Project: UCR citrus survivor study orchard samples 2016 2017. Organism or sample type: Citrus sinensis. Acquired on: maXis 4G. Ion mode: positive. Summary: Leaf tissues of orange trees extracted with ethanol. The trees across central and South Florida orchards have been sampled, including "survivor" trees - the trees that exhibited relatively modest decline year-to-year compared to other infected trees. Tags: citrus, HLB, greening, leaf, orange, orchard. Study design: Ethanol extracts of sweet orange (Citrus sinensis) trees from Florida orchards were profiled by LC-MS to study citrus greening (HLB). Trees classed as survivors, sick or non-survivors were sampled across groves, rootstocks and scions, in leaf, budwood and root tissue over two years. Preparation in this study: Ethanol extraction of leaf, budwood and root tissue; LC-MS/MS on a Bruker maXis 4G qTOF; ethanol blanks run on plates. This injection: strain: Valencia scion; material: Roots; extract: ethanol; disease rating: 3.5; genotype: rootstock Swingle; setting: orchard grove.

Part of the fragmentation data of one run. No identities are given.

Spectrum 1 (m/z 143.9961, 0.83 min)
data = [(84.961,100),(100.075,33),(102.975,44),(120.025,29),(121.966,25),(122.019,74),(125.981,36),(133.979,38),(135.003,22),(138.992,25)]

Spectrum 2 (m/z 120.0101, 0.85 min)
data = [(78.982,26),(96.990,17),(102.057,8),(102.970,12),(120.010,100)]

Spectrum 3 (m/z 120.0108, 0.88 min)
data = [(86.002,14),(90.940,8),(96.997,28),(97.992,13),(120.009,100)]

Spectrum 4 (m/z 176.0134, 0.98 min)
data = [(139.948,92),(154.948,92),(156.955,64),(158.002,76),(158.961,100),(176.015,76)]

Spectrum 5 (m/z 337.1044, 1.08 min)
data = [(156.033,10),(219.017,7),(227.055,10),(247.018,9),(260.898,8),(268.022,7),(270.950,7),(314.039,8),(335.087,7),(337.107,100)]

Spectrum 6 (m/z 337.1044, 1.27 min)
data = [(128.118,5),(138.994,6),(147.046,10),(148.050,7),(173.096,5),(210.007,6),(300.060,7),(312.921,6),(315.134,5),(337.103,100)]

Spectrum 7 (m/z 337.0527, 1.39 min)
data = [(125.061,4),(128.083,3),(147.043,57),(148.052,3),(176.067,4),(223.046,4),(255.965,4),(265.203,4),(330.933,4),(337.054,100)]

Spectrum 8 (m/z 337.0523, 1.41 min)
data = [(147.044,40),(163.105,6),(176.051,6),(182.997,6),(215.080,7),(227.046,8),(240.162,6),(285.170,9),(335.194,6),(337.048,100)]

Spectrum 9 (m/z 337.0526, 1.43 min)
data = [(91.052,9),(147.043,16),(175.036,9),(185.086,14),(191.139,11),(196.096,12),(212.057,10),(335.069,11),(335.178,10),(337.057,100)]

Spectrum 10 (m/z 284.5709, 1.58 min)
data = [(124.993,9),(163.039,100),(170.026,9),(176.983,9),(177.004,9),(219.012,12),(237.028,12),(252.983,13),(264.059,30),(273.062,86)]

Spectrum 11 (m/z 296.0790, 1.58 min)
data = [(105.033,8),(163.039,100),(164.039,7),(237.032,8),(255.051,9),(264.063,12),(273.063,92),(274.064,8),(285.070,11),(291.036,11)]

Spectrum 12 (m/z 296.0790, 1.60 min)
data = [(105.034,100),(106.035,13),(123.046,11),(158.991,12),(163.038,64),(164.039,12),(219.021,11),(273.028,11),(273.065,45),(285.077,11)]

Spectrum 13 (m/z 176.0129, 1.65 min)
data = [(106.991,9),(132.037,9),(134.011,9),(145.027,100),(149.061,45),(150.022,11),(153.039,11),(158.095,12),(159.118,10),(176.012,18)]

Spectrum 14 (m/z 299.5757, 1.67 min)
data = [(133.027,23),(178.024,18),(185.011,20),(193.050,98),(194.054,23),(237.031,23),(266.999,32),(267.015,25),(270.004,32),(279.065,100)]

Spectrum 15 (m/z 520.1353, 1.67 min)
data = [(85.028,5),(178.026,4),(193.049,100),(194.053,10),(215.032,6),(331.099,8),(355.102,24),(356.106,4),(501.162,5),(520.134,42)]

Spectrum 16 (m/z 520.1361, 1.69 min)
data = [(85.027,5),(193.049,100),(194.052,10),(215.032,7),(219.016,5),(331.098,8),(355.104,31),(356.109,7),(501.165,5),(520.136,64)]

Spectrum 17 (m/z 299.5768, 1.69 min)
data = [(85.026,11),(174.979,15),(193.049,50),(237.029,11),(267.966,8),(270.055,29),(279.061,100),(282.994,13),(288.066,10),(297.075,18)]

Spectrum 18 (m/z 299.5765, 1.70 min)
data = [(168.069,21),(175.035,15),(179.033,18),(193.050,42),(203.027,19),(219.018,16),(249.055,17),(279.060,100),(280.064,19),(288.072,35)]

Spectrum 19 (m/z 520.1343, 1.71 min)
data = [(85.028,12),(177.055,14),(178.028,11),(193.051,100),(194.050,11),(215.031,24),(237.026,7),(331.102,9),(355.098,37),(520.129,25)]

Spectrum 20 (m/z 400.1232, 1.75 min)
data = [(104.984,8),(105.034,13),(145.028,45),(175.040,9),(177.022,11),(177.054,100),(178.058,21),(237.099,7),(243.062,8),(382.118,11)]

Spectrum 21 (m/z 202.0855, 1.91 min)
data = [(121.100,16),(131.047,16),(134.927,8),(144.080,35),(145.100,20),(157.096,10),(159.112,14),(161.105,11),(172.076,49),(202.089,100)]

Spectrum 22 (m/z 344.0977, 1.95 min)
data = [(91.054,14),(116.063,14),(134.059,100),(135.062,12),(180.065,14),(238.021,12),(243.172,15),(251.043,20),(276.070,16),(344.097,75)]

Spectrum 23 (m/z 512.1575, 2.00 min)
data = [(175.039,28),(187.037,7),(229.086,100),(230.093,20),(231.107,6),(252.077,7),(389.157,6),(391.136,37),(509.171,6),(512.159,8)]

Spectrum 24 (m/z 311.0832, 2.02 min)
data = [(98.974,10),(185.029,8),(193.048,100),(194.051,11),(201.010,7),(203.023,7),(270.059,8),(279.060,17),(288.070,68),(291.036,10)]

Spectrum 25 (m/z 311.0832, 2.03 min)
data = [(147.043,8),(193.049,100),(194.054,8),(219.018,12),(273.028,15),(279.063,13),(288.068,58),(289.072,16),(291.036,11),(300.078,16)]

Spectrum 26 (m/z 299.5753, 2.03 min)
data = [(163.039,15),(193.050,100),(203.026,17),(231.082,14),(240.042,18),(260.043,14),(288.069,20),(288.100,28),(289.106,19),(297.066,16)]

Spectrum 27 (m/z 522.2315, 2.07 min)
data = [(121.027,35),(121.063,21),(138.090,14),(149.096,14),(209.153,49),(210.160,13),(223.095,86),(367.137,18),(385.152,16),(522.233,100)]

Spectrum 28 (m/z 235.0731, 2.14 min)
data = [(85.026,15),(127.030,31),(171.047,33),(175.036,17),(177.006,15),(186.106,51),(203.069,100),(219.017,17),(230.095,68),(235.071,67)]

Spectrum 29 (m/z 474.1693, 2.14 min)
data = [(126.025,9),(127.031,32),(185.097,100),(186.103,42),(203.071,38),(230.090,9),(245.079,15),(430.180,100),(431.182,29),(474.169,76)]

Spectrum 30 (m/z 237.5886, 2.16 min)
data = [(127.034,81),(130.075,15),(147.043,16),(175.043,19),(186.106,39),(187.038,37),(203.069,100),(204.078,27),(219.068,27),(230.096,70)]

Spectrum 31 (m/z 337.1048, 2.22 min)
data = [(120.080,8),(143.078,12),(188.076,7),(190.084,8),(265.071,7),(293.097,11),(294.102,9),(303.110,10),(320.096,9),(337.104,100)]

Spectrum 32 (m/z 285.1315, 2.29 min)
data = [(124.985,41),(174.962,41),(187.064,47),(196.054,53),(212.068,42),(230.084,41),(242.019,40),(243.050,84),(258.076,56),(264.077,100)]

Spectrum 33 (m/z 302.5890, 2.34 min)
data = [(85.028,29),(97.030,28),(105.034,100),(201.007,24),(219.017,29),(224.107,47),(237.030,82),(279.036,79),(280.066,45),(298.073,95)]

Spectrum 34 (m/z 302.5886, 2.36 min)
data = [(85.028,19),(105.034,100),(201.005,20),(219.018,46),(224.106,63),(237.028,43),(279.036,69),(280.068,22),(298.076,60),(301.067,19)]

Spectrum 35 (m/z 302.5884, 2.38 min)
data = [(105.035,82),(158.996,70),(219.016,60),(237.027,100),(250.059,56),(261.023,57),(279.044,55),(281.084,58),(285.096,76),(298.079,94)]

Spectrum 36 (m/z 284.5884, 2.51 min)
data = [(121.028,63),(192.060,30),(203.021,31),(205.086,100),(221.035,31),(221.057,48),(223.095,26),(230.065,53),(237.029,38),(264.076,24)]

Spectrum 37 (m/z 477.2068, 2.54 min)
data = [(85.025,10),(97.027,10),(115.037,13),(133.047,9),(145.050,12),(165.102,37),(183.112,100),(215.122,6),(345.165,25),(477.205,30)]

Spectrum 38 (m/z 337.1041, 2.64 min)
data = [(121.065,7),(142.987,7),(146.035,7),(217.134,9),(234.028,7),(269.079,7),(273.803,10),(302.032,7),(326.916,7),(337.106,100)]

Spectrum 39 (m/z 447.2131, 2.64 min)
data = [(121.063,23),(134.060,100),(135.061,7),(152.072,8),(152.106,13),(153.071,3),(296.106,9),(387.139,4),(444.670,4),(447.214,89)]

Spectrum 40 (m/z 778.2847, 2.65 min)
data = [(145.059,17),(162.020,9),(177.037,8),(219.042,9),(413.195,10),(528.208,15),(605.249,7),(649.241,12),(650.231,10),(778.289,100)]

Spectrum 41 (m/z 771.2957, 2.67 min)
data = [(105.033,8),(121.064,10),(145.047,5),(208.078,5),(224.107,37),(364.091,5),(494.170,6),(512.181,11),(530.189,21),(771.296,100)]

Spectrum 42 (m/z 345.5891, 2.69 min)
data = [(105.033,100),(177.008,15),(219.017,37),(224.107,78),(237.028,59),(279.038,56),(298.079,25),(303.087,29),(307.031,13),(324.105,37)]

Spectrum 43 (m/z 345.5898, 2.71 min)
data = [(81.032,14),(105.034,82),(219.016,17),(224.107,100),(225.113,17),(237.028,46),(279.039,41),(285.079,13),(303.084,13),(321.053,15)]

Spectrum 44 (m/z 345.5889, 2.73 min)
data = [(105.033,100),(184.981,14),(224.106,52),(225.106,14),(237.029,12),(263.057,12),(279.045,18),(286.103,15),(294.092,21),(303.063,17)]

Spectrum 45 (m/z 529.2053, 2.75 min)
data = [(152.071,19),(289.053,15),(357.180,7),(415.175,26),(416.173,9),(485.216,7),(511.193,6),(526.237,65),(527.242,20),(529.203,100)]

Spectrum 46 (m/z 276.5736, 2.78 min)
data = [(143.001,16),(147.045,14),(175.039,43),(179.023,10),(203.022,20),(207.065,100),(221.032,18),(222.046,35),(256.060,50),(265.064,38)]

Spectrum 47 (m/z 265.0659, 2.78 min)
data = [(147.042,24),(161.010,31),(175.038,40),(203.021,20),(207.065,100),(214.074,24),(222.048,31),(245.032,26),(256.061,34),(257.063,18)]

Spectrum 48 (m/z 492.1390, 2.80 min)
data = [(175.038,19),(207.065,100),(208.068,6),(229.084,5),(247.096,11),(351.109,5),(369.117,17),(409.110,36),(410.110,5),(440.112,4)]

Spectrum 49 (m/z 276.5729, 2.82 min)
data = [(119.048,32),(124.991,19),(142.999,17),(175.036,41),(185.014,20),(203.021,39),(207.063,100),(222.044,41),(234.947,32),(265.065,22)]

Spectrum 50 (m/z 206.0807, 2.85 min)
data = [(84.959,24),(102.973,8),(125.985,6),(151.081,7),(175.033,7),(184.968,17),(188.077,7),(191.057,64),(192.059,11),(206.078,100)]

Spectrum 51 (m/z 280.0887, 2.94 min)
data = [(135.044,9),(191.003,7),(212.973,7),(237.033,12),(238.070,9),(243.050,8),(254.053,10),(270.131,8),(272.086,9),(280.089,100)]

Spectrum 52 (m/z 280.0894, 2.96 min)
data = [(119.085,11),(133.100,11),(149.131,11),(191.030,15),(200.029,12),(219.024,12),(254.054,20),(255.041,12),(272.067,14),(280.087,100)]

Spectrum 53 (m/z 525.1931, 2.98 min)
data = [(147.034,21),(185.087,18),(192.012,22),(254.159,18),(259.047,20),(275.092,27),(278.135,20),(353.165,21),(481.140,23),(525.197,100)]

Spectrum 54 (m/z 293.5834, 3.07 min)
data = [(105.033,100),(157.014,12),(175.027,23),(193.040,12),(201.009,13),(219.015,20),(224.106,65),(243.017,13),(261.028,19),(284.056,11)]

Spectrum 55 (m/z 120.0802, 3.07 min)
data = [(78.985,6),(103.056,9),(120.081,100)]

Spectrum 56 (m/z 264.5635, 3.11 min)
data = [(98.974,13),(105.033,100),(158.998,17),(177.006,31),(191.022,26),(202.983,14),(219.015,16),(224.106,60),(225.107,22),(263.006,16)]

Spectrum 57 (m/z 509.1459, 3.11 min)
data = [(105.033,34),(224.107,100),(242.118,60),(244.096,55),(264.097,17),(426.150,22),(460.126,19),(468.165,42),(484.129,20),(502.135,23)]

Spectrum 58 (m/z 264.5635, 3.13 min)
data = [(105.034,100),(116.986,20),(158.994,18),(177.007,15),(191.023,21),(201.008,11),(220.999,21),(224.105,68),(244.993,14),(247.095,12)]

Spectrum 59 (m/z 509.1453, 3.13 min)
data = [(105.034,70),(224.107,93),(225.109,38),(242.118,92),(244.096,100),(245.099,25),(264.096,42),(426.152,57),(442.115,26),(468.158,54)]

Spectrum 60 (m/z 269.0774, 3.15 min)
data = [(134.996,11),(144.977,13),(168.973,11),(177.005,23),(229.872,11),(231.968,12),(245.058,13),(249.949,11),(263.009,11),(269.081,100)]

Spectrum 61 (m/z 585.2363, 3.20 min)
data = [(119.083,24),(274.070,56),(339.223,22),(363.230,24),(409.239,36),(417.264,22),(427.248,25),(445.253,53),(463.270,36),(505.284,100)]

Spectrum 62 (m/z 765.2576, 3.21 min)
data = [(421.203,12),(422.204,9),(439.219,17),(483.203,15),(493.160,16),(539.164,9),(599.174,11),(701.217,100),(702.214,30),(762.283,16)]

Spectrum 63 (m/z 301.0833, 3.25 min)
data = [(174.054,43),(175.035,20),(211.097,21),(218.044,52),(224.104,31),(233.068,22),(234.075,29),(252.100,31),(273.084,54),(301.082,100)]

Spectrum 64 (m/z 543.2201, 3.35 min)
data = [(229.082,8),(429.189,21),(430.189,8),(498.494,22),(499.226,13),(507.499,21),(509.993,7),(519.012,7),(525.201,8),(543.225,100)]

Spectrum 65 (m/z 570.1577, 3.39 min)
data = [(147.043,17),(177.032,21),(226.053,23),(275.053,30),(306.074,11),(404.094,100),(405.097,21),(406.092,11),(552.144,46),(553.148,21)]

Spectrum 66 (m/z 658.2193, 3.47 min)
data = [(371.154,16),(467.174,31),(468.176,14),(485.185,55),(486.187,13),(589.196,25),(590.205,15),(617.192,18),(635.201,100),(636.207,29)]

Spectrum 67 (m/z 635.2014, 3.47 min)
data = [(165.097,29),(207.068,29),(271.073,31),(449.164,30),(485.188,58),(557.237,48),(575.248,33),(576.246,30),(589.206,38),(635.204,100)]

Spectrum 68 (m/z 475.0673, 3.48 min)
data = [(175.035,10),(187.037,9),(203.071,54),(267.063,22),(285.072,19),(371.061,11),(394.216,9),(413.196,11),(473.217,10),(475.068,100)]

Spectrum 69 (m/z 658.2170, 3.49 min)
data = [(389.170,19),(415.144,15),(449.164,19),(467.174,29),(485.182,77),(486.189,25),(493.181,14),(589.194,35),(635.201,100),(636.202,28)]

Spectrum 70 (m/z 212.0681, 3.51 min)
data = [(102.968,19),(143.995,37),(149.942,16),(163.040,28),(183.026,41),(195.148,27),(198.053,18),(203.087,20),(208.065,18),(212.069,100)]

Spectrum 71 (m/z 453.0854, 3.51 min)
data = [(187.041,11),(203.070,100),(204.072,7),(222.003,5),(245.082,43),(273.063,8),(288.084,21),(289.082,14),(450.139,8),(453.091,5)]

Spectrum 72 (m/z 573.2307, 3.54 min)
data = [(85.028,11),(147.113,10),(237.117,12),(319.048,15),(350.162,12),(459.197,14),(529.243,12),(571.222,10),(571.254,13),(573.237,100)]

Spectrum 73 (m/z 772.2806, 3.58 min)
data = [(105.033,22),(207.065,39),(223.095,7),(224.107,100),(225.112,33),(242.117,64),(243.120,9),(354.654,18),(376.671,33),(377.171,26)]

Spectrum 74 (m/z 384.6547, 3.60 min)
data = [(136.078,9),(228.104,11),(251.070,10),(304.103,11),(314.039,9),(319.733,8),(323.135,11),(358.084,12),(379.064,12),(384.654,100)]

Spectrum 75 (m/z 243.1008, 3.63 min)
data = [(86.095,11),(128.067,12),(186.068,11),(187.041,32),(189.049,43),(189.097,10),(219.055,13),(220.965,10),(233.062,11),(243.101,100)]

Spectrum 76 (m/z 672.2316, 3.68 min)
data = [(413.197,27),(439.178,23),(457.190,59),(507.167,29),(525.178,39),(543.190,30),(545.205,64),(631.200,38),(649.214,100),(650.220,39)]

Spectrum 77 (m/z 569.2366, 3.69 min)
data = [(405.204,17),(465.225,100),(466.223,29),(507.229,26),(548.220,24),(557.225,15),(557.723,15),(566.230,14),(567.352,30),(569.241,63)]

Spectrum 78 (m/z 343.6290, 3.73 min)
data = [(98.974,78),(116.985,55),(188.060,61),(195.082,43),(229.096,65),(238.108,40),(250.106,63),(259.110,100),(272.097,48),(280.122,37)]

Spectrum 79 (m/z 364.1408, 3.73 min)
data = [(116.984,56),(229.099,50),(241.103,58),(250.104,65),(259.109,91),(263.095,100),(272.097,90),(289.120,66),(302.110,61),(341.128,59)]

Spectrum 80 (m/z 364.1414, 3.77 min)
data = [(98.977,44),(215.107,38),(238.105,65),(259.112,83),(263.094,100),(271.119,52),(272.100,92),(280.118,62),(293.103,56),(310.136,48)]

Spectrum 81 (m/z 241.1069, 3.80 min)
data = [(165.054,24),(180.082,18),(184.076,33),(189.058,22),(193.049,23),(198.106,17),(207.806,21),(208.072,18),(223.100,38),(241.106,100)]

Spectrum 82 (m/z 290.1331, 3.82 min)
data = [(130.067,20),(200.104,53),(203.070,32),(228.075,15),(233.102,42),(245.080,90),(258.034,18),(274.040,18),(288.085,38),(290.129,100)]

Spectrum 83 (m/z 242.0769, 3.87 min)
data = [(131.050,33),(157.001,24),(160.054,24),(175.039,39),(186.062,38),(189.053,95),(201.056,26),(212.046,33),(230.118,29),(242.074,100)]

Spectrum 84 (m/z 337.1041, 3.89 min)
data = [(95.047,5),(143.006,6),(194.112,5),(207.085,6),(233.013,6),(273.093,6),(282.099,6),(294.915,7),(335.147,5),(337.104,100)]

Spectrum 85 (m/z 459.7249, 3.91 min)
data = [(282.148,4),(339.196,3),(353.666,6),(410.208,4),(445.729,5),(446.227,9),(446.732,4),(452.740,5),(458.122,3),(459.725,100)]

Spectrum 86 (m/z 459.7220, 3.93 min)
data = [(229.072,7),(230.081,5),(320.140,6),(380.673,6),(383.218,5),(410.717,5),(445.730,7),(446.698,6),(458.163,10),(459.724,100)]

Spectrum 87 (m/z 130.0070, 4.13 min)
data = [(78.995,31),(88.935,29),(97.006,28),(106.987,34),(116.008,26),(118.964,25),(120.015,26),(122.013,34),(130.007,100)]

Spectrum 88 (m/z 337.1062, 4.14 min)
data = [(159.118,4),(161.136,12),(193.103,4),(256.132,4),(282.051,6),(282.088,5),(296.090,4),(303.071,5),(310.877,4),(337.106,100)]

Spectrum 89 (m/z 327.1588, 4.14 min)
data = [(187.056,17),(213.092,22),(235.159,15),(239.073,25),(255.056,21),(259.087,19),(285.108,18),(291.086,19),(297.118,41),(327.163,100)]

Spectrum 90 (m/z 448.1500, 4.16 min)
data = [(127.036,14),(159.000,13),(219.018,17),(279.038,26),(324.121,18),(396.145,100),(405.153,17),(426.154,73),(426.655,22),(427.161,19)]

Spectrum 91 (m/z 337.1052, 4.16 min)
data = [(195.056,7),(219.171,10),(246.117,9),(271.018,6),(282.096,18),(294.107,9),(294.918,7),(304.084,7),(312.928,12),(337.103,100)]

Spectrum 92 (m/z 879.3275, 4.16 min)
data = [(145.049,4),(161.059,4),(310.080,4),(613.259,9),(657.259,11),(717.275,36),(718.272,8),(719.276,4),(877.345,5),(879.328,100)]

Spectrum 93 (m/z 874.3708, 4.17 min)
data = [(85.027,45),(99.043,33),(225.128,32),(556.255,34),(613.253,38),(657.248,47),(659.263,100),(677.287,49),(717.283,71),(874.376,82)]

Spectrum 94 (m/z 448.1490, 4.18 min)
data = [(261.031,18),(273.061,29),(279.038,21),(288.086,32),(324.121,24),(333.135,18),(387.138,21),(396.142,100),(426.150,25),(426.654,28)]

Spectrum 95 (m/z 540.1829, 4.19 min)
data = [(269.078,6),(310.066,15),(317.082,18),(344.903,6),(446.828,6),(477.289,9),(498.500,7),(507.499,7),(538.162,8),(540.185,100)]

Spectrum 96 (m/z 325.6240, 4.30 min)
data = [(215.081,54),(216.088,35),(229.094,29),(233.084,42),(238.086,100),(251.092,64),(273.082,40),(282.096,67),(291.101,76),(323.124,30)]

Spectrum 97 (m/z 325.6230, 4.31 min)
data = [(215.083,60),(224.089,55),(228.094,33),(229.081,32),(238.083,59),(239.078,26),(273.091,39),(282.095,100),(291.099,82),(314.116,36)]

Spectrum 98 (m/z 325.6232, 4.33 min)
data = [(215.084,16),(216.085,15),(220.093,15),(229.085,18),(238.085,27),(269.110,25),(271.098,18),(273.093,20),(282.095,29),(291.098,100)]

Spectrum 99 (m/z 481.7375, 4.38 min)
data = [(195.103,3),(269.811,3),(354.655,3),(383.681,3),(466.732,6),(467.741,7),(472.732,5),(473.236,10),(473.728,4),(481.737,100)]

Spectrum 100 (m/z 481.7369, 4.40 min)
data = [(195.828,3),(299.679,3),(324.168,3),(409.187,4),(415.692,4),(452.729,3),(466.730,5),(472.728,8),(473.231,3),(481.741,100)]
